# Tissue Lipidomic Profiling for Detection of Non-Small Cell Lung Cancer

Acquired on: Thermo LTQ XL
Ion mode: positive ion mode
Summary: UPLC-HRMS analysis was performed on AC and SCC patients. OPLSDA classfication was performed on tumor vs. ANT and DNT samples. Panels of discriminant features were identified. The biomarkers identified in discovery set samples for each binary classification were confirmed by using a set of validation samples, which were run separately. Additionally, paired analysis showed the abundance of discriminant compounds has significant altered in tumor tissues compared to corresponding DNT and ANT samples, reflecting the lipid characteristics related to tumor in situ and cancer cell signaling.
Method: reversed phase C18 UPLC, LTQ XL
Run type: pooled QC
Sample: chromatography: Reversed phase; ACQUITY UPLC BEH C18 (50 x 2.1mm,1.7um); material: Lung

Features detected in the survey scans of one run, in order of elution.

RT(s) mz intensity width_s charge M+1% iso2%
27 407.331 2.5e4 25 - - -
34 102.127 7.5e6 27 1 5 -
34 275.212 2.9e6 27 - - -
34 123.055 1.5e5 36 - - -
34 146.117 1.3e5 36 - - -
34 119.089 8.9e4 27 - - -
34 218.138 6.4e4 36 - - -
34 312.251 2.2e4 51 - - -
34 273.499 2.1e4 27 - - -
39 274.274 3.1e7 25 1 17 -
39 318.300 8.9e6 25 - - -
39 432.238 6.0e6 34 - - -
39 460.268 3.1e5 34 - - -
39 188.175 2.5e5 25 - - -
39 283.747 5.6e4 54 - - -
39 198.162 5.5e4 25 - - -
39 428.335 5.0e4 49 - - -
39 200.043 4.5e4 40 - - -
39 102.125 2.3e4 34 - - -
39 189.354 1.5e4 42 - - -
45 102.127 2.0e6 25 - - -
45 230.248 6.4e5 34 - - -
45 370.295 6.4e5 42 - - -
45 147.112 2.6e5 25 - - -
45 175.119 2.5e5 32 - - -
45 278.247 1.2e5 27 - - -
45 126.102 7.5e4 20 - - -
45 305.302 2.6e4 50 - - -
45 314.268 2.0e4 42 - - -
45 189.134 1.6e4 40 - - -
52 112.086 1.6e6 35 1 5 -
52 296.258 4.5e5 20 - - -
52 422.302 4.0e5 27 1 13 -
52 368.424 4.2e4 40 - - -
52 200.046 2.3e4 46 - - -
60 384.347 1.8e6 53 - - -
60 352.320 3.0e5 47 - - -
60 156.076 4.4e4 72 - - -
60 386.352 2.3e4 46 - - -
60 800.173 1.5e4 29 - - -
